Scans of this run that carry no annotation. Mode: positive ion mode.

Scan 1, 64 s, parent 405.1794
143.103 (65)
181.053 (562)
182.054 (114)
199.064 (999)
200.068 (103)
201.067 (41)
203.058 (58)
217.074 (407)
227.061 (222)
245.068 (985)
246.071 (70)
263.079 (132)
341.162 (42)

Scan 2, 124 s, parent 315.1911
105.033 (375)
149.059 (999)
150.062 (59)
191.152 (49)
192.156 (29)
205.133 (30)
219.148 (135)
220.157 (33)
233.165 (89)
237.158 (120)
249.162 (70)
251.176 (29)
261.161 (67)
262.164 (42)
267.171 (38)
279.166 (59)
297.183 (129)
298.186 (37)
313.170 (31)
315.190 (398)

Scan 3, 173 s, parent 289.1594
107.048 (280)
123.041 (58)
135.079 (265)
137.069 (51)
145.071 (54)
152.047 (72)
154.060 (72)
163.074 (265)
167.069 (999)
168.074 (122)
180.079 (60)
193.086 (55)
195.099 (84)
289.160 (323)

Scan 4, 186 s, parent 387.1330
139.007 (35)
149.098 (23)
153.020 (25)
157.017 (22)
177.021 (53)
195.033 (496)
196.037 (34)
209.155 (25)
213.043 (999)
213.111 (26)
214.049 (100)
231.054 (646)
232.055 (34)
247.026 (22)
249.064 (225)
385.229 (36)
387.133 (63)

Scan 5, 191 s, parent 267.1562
105.072 (51)
115.056 (38)
116.061 (36)
128.063 (56)
129.069 (129)
131.085 (32)
141.071 (74)
142.076 (41)
144.058 (110)
145.064 (91)
157.066 (112)
159.080 (236)
160.082 (32)
161.059 (32)
161.097 (68)
167.069 (43)
169.077 (37)
170.073 (91)
171.082 (38)
173.060 (35)
174.057 (34)
177.049 (49)
180.136 (43)
187.078 (79)
188.082 (49)
189.049 (37)
189.089 (34)
203.072 (82)
204.078 (122)
219.101 (38)
231.099 (39)
249.112 (128)
249.145 (50)
250.145 (43)
265.141 (185)
267.156 (999)

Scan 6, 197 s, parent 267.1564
114.063 (20)
121.067 (28)
138.057 (23)
150.127 (21)
151.125 (18)
152.109 (19)
165.136 (23)
175.076 (19)
205.166 (20)
207.149 (18)
218.075 (22)
247.129 (30)
247.178 (27)
249.111 (22)
251.175 (28)
265.141 (205)
265.191 (20)
267.155 (999)

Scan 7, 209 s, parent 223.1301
91.054 (76)
97.064 (67)
105.067 (52)
107.086 (63)
109.075 (59)
109.100 (84)
123.081 (84)
133.099 (80)
135.093 (53)
142.062 (81)
147.981 (51)
151.072 (62)
152.128 (57)
160.990 (98)
165.139 (108)
207.145 (51)
223.130 (999)

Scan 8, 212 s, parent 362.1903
89.061 (177)
100.077 (101)
105.030 (171)
120.050 (91)
137.060 (101)
153.068 (109)
164.076 (97)
167.066 (130)
178.087 (258)
178.121 (138)
188.108 (131)
211.068 (101)
229.049 (116)
242.143 (195)
255.090 (124)
261.159 (154)
302.162 (99)
346.189 (130)
360.170 (128)
360.212 (105)
362.191 (999)

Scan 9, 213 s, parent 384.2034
89.058 (26)
105.032 (14)
105.069 (14)
133.085 (27)
143.085 (15)
144.077 (17)
149.057 (16)
161.064 (14)
167.118 (14)
177.109 (33)
178.120 (13)
181.049 (21)
189.043 (27)
191.116 (17)
195.102 (37)
199.088 (18)
203.070 (20)
203.113 (13)
211.092 (15)
219.151 (14)
221.130 (13)
227.060 (23)
233.069 (40)
241.193 (16)
245.070 (29)
248.139 (18)
249.148 (27)
268.128 (14)
277.094 (20)
347.234 (29)
365.243 (23)
366.251 (19)
368.194 (17)
381.198 (25)
381.693 (37)
384.203 (999)

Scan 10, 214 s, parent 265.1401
83.051 (39)
91.053 (97)
105.068 (77)
115.055 (96)
117.070 (160)
130.043 (43)
143.049 (66)
145.064 (387)
146.070 (67)
147.043 (48)
149.095 (38)
153.022 (118)
155.059 (59)
156.057 (148)
160.048 (42)
160.072 (41)
171.034 (59)
173.060 (275)
174.065 (54)
175.075 (41)
189.049 (42)
190.061 (259)
191.034 (43)
191.065 (56)
202.061 (92)
205.086 (81)
209.050 (203)
209.116 (36)
217.087 (146)
227.058 (271)
245.069 (109)
247.186 (61)
249.148 (81)
250.147 (41)
263.124 (143)
265.140 (999)

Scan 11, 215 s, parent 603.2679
209.048 (32)
227.059 (451)
228.061 (47)
245.069 (434)
246.073 (46)
263.079 (223)
264.083 (23)
395.199 (21)
415.163 (999)
416.167 (193)
417.167 (27)
433.174 (24)

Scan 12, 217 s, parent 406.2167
89.060 (34)
114.063 (10)
122.059 (8)
133.085 (36)
145.014 (11)
148.075 (7)
149.059 (9)
150.091 (8)
152.060 (8)
155.063 (8)
161.063 (15)
162.063 (9)
177.116 (14)
181.050 (15)
189.043 (11)
196.084 (18)
207.054 (8)
221.127 (10)
233.069 (21)
234.089 (28)
235.128 (8)
240.113 (8)
242.190 (7)
277.097 (13)
389.194 (13)
391.195 (9)
391.228 (10)
391.257 (8)
403.208 (34)
403.704 (39)
404.209 (17)
406.216 (999)

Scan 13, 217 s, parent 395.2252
89.060 (999)
107.084 (91)
133.085 (824)
144.078 (189)
149.057 (160)
151.041 (148)
177.112 (556)
178.065 (110)
181.045 (168)
198.047 (112)
209.127 (97)
221.138 (182)
227.058 (95)
239.130 (102)
239.170 (96)
248.091 (96)
331.171 (146)
361.252 (110)
375.226 (91)
376.213 (103)
379.252 (252)
391.192 (117)
393.191 (312)
393.236 (159)

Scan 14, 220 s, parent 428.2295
89.060 (44)
107.048 (13)
123.046 (11)
125.095 (18)
133.085 (23)
144.076 (11)
150.090 (11)
151.042 (12)
175.096 (11)
177.110 (13)
178.087 (15)
189.047 (31)
196.087 (17)
213.082 (15)
219.098 (12)
225.145 (12)
233.069 (25)
247.090 (12)
277.093 (15)
325.102 (12)
335.232 (30)
353.243 (12)
403.718 (13)
407.251 (10)
408.255 (12)
409.240 (11)
409.271 (18)
410.288 (11)
425.230 (20)
425.256 (22)
425.725 (77)
426.221 (26)
426.264 (18)
428.229 (999)

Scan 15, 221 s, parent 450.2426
89.061 (13)
133.085 (28)
174.074 (7)
177.109 (13)
181.049 (6)
218.098 (10)
221.136 (5)
225.145 (18)
233.069 (8)
251.123 (5)
277.152 (6)
293.141 (5)
347.200 (8)
425.220 (7)
447.237 (63)
447.735 (21)
448.238 (13)
450.242 (999)

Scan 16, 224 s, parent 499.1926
145.084 (7)
151.038 (77)
153.056 (10)
159.001 (7)
160.991 (8)
169.048 (10)
173.094 (7)
181.047 (9)
185.081 (30)
189.043 (7)
198.148 (8)
221.117 (10)
233.076 (35)
234.079 (11)
247.109 (8)
251.077 (8)
261.112 (11)
263.119 (9)
267.093 (7)
283.151 (22)
287.133 (7)
291.121 (37)
335.094 (12)
353.103 (15)
480.241 (36)
480.740 (8)
483.255 (9)
483.294 (12)
485.237 (7)
496.262 (9)
496.305 (10)
497.184 (10)
497.235 (14)
499.192 (999)

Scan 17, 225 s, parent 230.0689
77.038 (79)
93.001 (32)
100.990 (46)
105.033 (822)
106.036 (63)
117.001 (48)
145.017 (98)
147.983 (115)
149.059 (346)
150.063 (47)
160.990 (999)
161.994 (52)
163.026 (35)
165.993 (92)
179.001 (672)
180.004 (45)
184.002 (28)
197.012 (310)
198.015 (21)
215.021 (87)

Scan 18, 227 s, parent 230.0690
77.038 (73)
100.990 (44)
105.033 (871)
106.036 (70)
117.001 (44)
118.980 (23)
145.017 (87)
147.982 (118)
149.059 (359)
150.063 (36)
160.990 (999)
161.993 (96)
163.026 (40)
164.982 (26)
165.992 (77)
179.001 (631)
180.005 (52)
184.003 (27)
197.011 (350)
215.022 (122)

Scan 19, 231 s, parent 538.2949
89.059 (9)
133.085 (13)
144.076 (15)
151.038 (6)
177.110 (11)
233.075 (8)
337.104 (19)
477.243 (9)
535.283 (16)
535.343 (6)
535.791 (11)
536.290 (8)
538.295 (999)

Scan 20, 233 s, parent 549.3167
87.043 (25)
89.059 (290)
90.062 (25)
105.031 (39)
124.080 (32)
133.085 (322)
134.087 (34)
143.108 (25)
144.076 (135)
166.088 (131)
177.112 (192)
178.111 (23)
179.112 (21)
181.047 (24)
188.105 (35)
221.139 (62)
233.077 (113)
243.117 (24)
265.161 (34)
325.195 (24)
337.104 (999)
338.107 (185)
339.109 (21)
349.158 (33)
356.161 (26)
391.191 (25)
411.162 (27)
471.186 (62)
525.284 (25)
546.279 (48)
547.259 (21)
547.304 (67)

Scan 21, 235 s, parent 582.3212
89.060 (6)
133.085 (9)
177.108 (7)
181.047 (7)
186.073 (5)
265.144 (8)
277.105 (29)
311.085 (5)
350.146 (7)
355.044 (7)
461.174 (6)
579.328 (17)
579.814 (7)
580.323 (12)
582.322 (999)

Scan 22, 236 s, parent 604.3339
133.084 (17)
144.075 (7)
166.089 (10)
177.111 (7)
337.104 (5)
601.322 (18)
601.827 (11)
604.334 (999)

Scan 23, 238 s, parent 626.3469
393.968 (21)
456.988 (26)
476.994 (23)
477.987 (24)
478.992 (38)
540.001 (23)
541.007 (102)
559.021 (24)
622.027 (28)
623.029 (999)
623.339 (26)
624.032 (271)
626.347 (920)

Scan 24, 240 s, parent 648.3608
89.059 (8)
133.084 (6)
144.076 (12)
146.095 (6)
166.091 (9)
177.107 (11)
221.139 (5)
237.105 (6)
304.152 (5)
307.149 (5)
335.181 (9)
337.104 (68)
338.107 (14)
630.382 (6)
645.294 (5)
645.353 (16)
645.858 (9)
646.349 (8)
648.360 (999)

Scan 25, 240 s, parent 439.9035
89.060 (77)
105.034 (105)
163.025 (71)
171.099 (70)
177.113 (95)
179.002 (107)
181.050 (87)
184.096 (70)
196.084 (72)
196.121 (75)
197.011 (83)
201.097 (70)
223.135 (83)
225.076 (85)
227.098 (101)
233.076 (597)
237.109 (249)
243.088 (126)
266.123 (71)
277.095 (112)
299.178 (85)
306.151 (70)
365.145 (91)
419.243 (90)
421.269 (154)
421.307 (125)
423.281 (84)
437.252 (999)
437.895 (180)
438.252 (382)
439.901 (409)

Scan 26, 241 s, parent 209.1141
77.038 (115)
91.051 (38)
99.045 (37)
105.033 (999)
105.067 (39)
107.084 (46)
115.005 (55)
149.060 (213)
207.186 (39)

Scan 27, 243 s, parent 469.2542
89.059 (464)
109.074 (197)
133.084 (826)
146.092 (178)
151.109 (145)
155.099 (175)
171.101 (162)
173.103 (162)
177.109 (467)
178.119 (164)
181.085 (137)
207.149 (706)
208.147 (151)
225.159 (142)
233.079 (299)
243.150 (207)
251.089 (257)
251.126 (286)
259.091 (178)
261.110 (385)
299.195 (405)
300.193 (145)
309.247 (140)
310.242 (166)
359.160 (140)
391.198 (159)
449.298 (250)
451.204 (152)
451.282 (318)
454.251 (159)
467.193 (157)
467.252 (999)
467.303 (677)

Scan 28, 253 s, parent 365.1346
110.100 (59)
117.069 (52)
126.088 (65)
135.072 (52)
137.094 (102)
149.060 (58)
155.104 (297)
167.071 (228)
177.088 (50)
185.082 (103)
195.098 (999)
196.100 (77)
201.094 (100)
211.063 (278)
229.072 (379)
247.084 (118)
249.149 (91)
267.160 (63)
305.222 (56)
307.186 (95)
319.181 (54)
321.251 (81)
323.205 (52)
347.221 (68)
348.242 (60)
349.202 (75)
349.246 (128)
363.174 (107)
363.212 (215)
363.263 (77)
365.133 (391)

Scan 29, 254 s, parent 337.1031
290.209 (31)
321.251 (45)
335.181 (999)
337.103 (204)

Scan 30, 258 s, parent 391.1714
83.086 (58)
93.069 (25)
95.086 (25)
105.033 (26)
105.070 (21)
107.084 (23)
111.080 (47)
121.101 (28)
125.095 (25)
137.072 (23)
139.077 (24)
149.067 (31)
157.084 (55)
165.138 (21)
175.121 (17)
177.103 (17)
189.129 (18)
195.113 (42)
213.113 (41)
214.116 (20)
217.140 (45)
223.143 (33)
227.075 (20)
231.123 (39)
232.127 (17)
237.119 (18)
245.136 (24)
355.204 (18)
373.179 (23)
373.218 (24)
374.264 (23)
375.215 (26)
388.260 (24)
389.237 (33)
391.171 (999)

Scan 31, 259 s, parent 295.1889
109.076 (38)
165.137 (38)
166.144 (58)
179.153 (44)
249.231 (169)
250.236 (27)
277.226 (999)
278.229 (159)
293.172 (34)
295.185 (21)

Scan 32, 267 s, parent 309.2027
81.033 (35)
105.032 (114)
107.084 (56)
119.082 (37)
133.100 (48)
135.091 (76)
138.090 (48)
142.158 (37)
149.095 (40)
153.137 (54)
160.989 (130)
173.048 (35)
179.005 (39)
179.155 (43)
197.010 (80)
263.252 (96)
289.226 (81)
290.217 (39)
291.242 (631)
292.246 (156)
307.186 (999)
307.231 (91)
309.201 (729)

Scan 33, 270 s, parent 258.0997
77.038 (54)
79.054 (52)
95.047 (39)
95.085 (397)
105.032 (678)
105.069 (197)
106.036 (56)
115.004 (41)
123.079 (999)
133.063 (55)
147.983 (52)
151.075 (497)
160.991 (585)
161.993 (51)
163.073 (159)
175.005 (71)
179.001 (380)
191.057 (51)
197.010 (227)
215.022 (51)
216.092 (36)

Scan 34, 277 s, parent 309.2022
91.052 (77)
95.084 (39)
105.035 (53)
107.083 (55)
109.073 (61)
133.100 (42)
136.074 (40)
138.124 (78)
141.069 (50)
145.099 (50)
149.104 (83)
154.084 (49)
160.991 (71)
175.111 (61)
193.168 (63)
195.070 (40)
217.087 (49)
221.082 (42)
263.249 (175)
289.228 (133)
291.240 (999)
292.242 (186)
293.259 (69)
307.184 (66)
307.235 (217)
309.201 (645)

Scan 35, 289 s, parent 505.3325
109.099 (17)
120.087 (14)
123.042 (18)
153.088 (14)
195.136 (16)
236.160 (16)
250.175 (15)
261.112 (23)
266.145 (14)
267.163 (14)
293.177 (20)
336.187 (14)
490.315 (14)
491.349 (16)
502.281 (15)
502.335 (24)
503.247 (25)
503.293 (102)
505.332 (999)

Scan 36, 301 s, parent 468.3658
69.070 (15)
93.067 (11)
95.085 (14)
109.101 (26)
128.145 (20)
136.114 (12)
137.096 (17)
140.104 (12)
142.158 (365)
143.161 (36)
145.100 (12)
149.056 (12)
154.122 (267)
155.126 (31)
157.091 (15)
172.132 (426)
173.135 (60)
179.103 (12)
184.169 (18)
202.087 (13)
235.092 (13)
255.139 (12)
261.106 (23)
296.257 (200)
297.259 (51)
308.215 (22)
309.222 (12)
310.197 (19)
326.230 (243)
327.233 (48)
450.353 (24)
465.215 (14)
465.347 (19)
466.314 (12)
466.350 (34)
468.365 (999)

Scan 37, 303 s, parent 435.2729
114.064 (17)
117.068 (15)
119.082 (21)
121.042 (26)
121.062 (23)
125.096 (23)
136.058 (22)
137.044 (30)
139.050 (75)
141.092 (21)
160.991 (20)
205.171 (15)
262.217 (17)
317.257 (18)
335.268 (38)
337.207 (16)
355.206 (16)
391.297 (20)
396.351 (26)
417.262 (33)
418.239 (16)
418.295 (15)
418.331 (21)
419.289 (40)
419.322 (32)
432.308 (27)
433.177 (18)
433.216 (19)
433.254 (101)
433.296 (40)
435.268 (999)

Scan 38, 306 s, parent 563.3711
113.095 (8)
135.120 (10)
137.044 (31)
151.112 (9)
157.087 (8)
163.073 (11)
183.101 (8)
261.111 (8)
335.219 (10)
337.109 (17)
347.227 (8)
363.210 (14)
385.315 (8)
387.210 (8)
447.269 (14)
448.289 (10)
475.303 (10)
501.307 (8)
543.332 (10)
543.370 (9)
560.315 (8)
561.337 (96)
563.371 (999)

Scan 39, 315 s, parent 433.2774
97.100 (21)
135.117 (22)
136.060 (110)
137.044 (999)
138.048 (46)
139.050 (96)
141.127 (27)
172.978 (24)
177.126 (22)
183.032 (22)
204.114 (20)
231.135 (21)
335.185 (31)
353.200 (29)
371.205 (32)
389.218 (40)
415.266 (95)
416.266 (46)
417.305 (21)
430.277 (27)
431.199 (41)
431.234 (39)
431.268 (46)

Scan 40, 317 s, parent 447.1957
93.069 (22)
105.032 (26)
119.088 (42)
123.077 (29)
131.083 (26)
135.114 (32)
136.011 (25)
153.039 (292)
158.105 (24)
163.072 (26)
179.000 (26)
227.138 (23)
233.081 (26)
261.108 (45)
353.196 (29)
382.301 (23)
412.303 (24)
428.317 (26)
430.272 (23)
430.338 (23)
444.209 (39)
444.292 (33)
445.217 (218)
445.304 (152)
445.366 (26)
447.196 (999)

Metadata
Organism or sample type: Homo sapiens
Acquired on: maXis
Sample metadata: treatment: before probiotic supplement; material: rectal swab; method: C18 RP-UHPLC, positive, Bruker maXis Impact; clinical group: pregnant
Data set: Seed - Probiotic Supplement During Pregnancy
